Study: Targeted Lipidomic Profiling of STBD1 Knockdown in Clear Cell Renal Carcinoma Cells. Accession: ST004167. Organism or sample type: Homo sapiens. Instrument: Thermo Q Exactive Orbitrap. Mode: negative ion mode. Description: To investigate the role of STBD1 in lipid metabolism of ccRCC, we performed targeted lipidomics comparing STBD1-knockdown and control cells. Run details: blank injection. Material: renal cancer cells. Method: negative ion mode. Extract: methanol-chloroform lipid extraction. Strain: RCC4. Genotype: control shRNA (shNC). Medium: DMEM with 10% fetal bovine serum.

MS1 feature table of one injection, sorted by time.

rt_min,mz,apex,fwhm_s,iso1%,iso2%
0.03,275.8798,3.8e4,20,-,-
0.04,370.8389,1.2e5,8,-,-
0.04,496.7882,3.4e4,5,-,-
0.04,619.7669,2.8e4,8,-,-
0.04,362.7485,2.3e4,10,-,-
0.04,524.7755,2.0e4,12,-,-
0.04,464.8022,2.0e4,14,-,-
0.04,242.8872,8.5e4,9,-,-
0.04,244.8845,3.2e4,9,-,-
0.04,210.8837,2.8e4,10,-,-
0.04,601.7171,2.3e4,11,-,-
0.04,617.7673,2.1e4,10,-,-
0.04,269.7460,1.7e4,12,-,-
0.07,345.8173,7.8e4,10,-,-
0.07,237.9301,2.5e4,6,-,-
0.07,480.7738,2.4e4,13,-,-
0.07,311.8793,2.4e4,9,-,-
0.07,205.8345,2.2e4,15,-,-
0.07,403.8496,1.8e4,17,-,-
0.09,216.8767,9.4e4,12,-,-
0.09,314.8177,5.2e4,10,-,-
0.09,297.8365,2.4e4,12,-,-
0.09,234.8556,2.0e4,11,-,-
0.09,233.1545,1.9e4,37,-,-
0.12,657.7483,2.7e4,7,-,-
0.12,315.2539,2.2e4,8,-,-
0.12,640.7033,1.8e4,11,-,-
0.15,243.8992,2.4e4,6,-,-
0.15,243.8371,2.1e4,11,-,-
0.15,347.8171,1.9e4,6,-,-
0.15,573.7892,1.4e4,8,-,-
0.18,446.0953,2.3e4,6,-,-
0.18,456.8617,2.2e4,10,-,-
0.18,330.8269,1.4e4,10,-,-
0.18,737.6924,1.2e4,6,-,-
0.20,274.7158,4.7e4,15,-,-
0.20,233.8080,2.9e4,13,-,-
0.20,208.9728,2.6e4,6,-,-
0.20,462.8787,2.3e4,10,-,-
0.20,384.8621,1.8e4,10,-,-
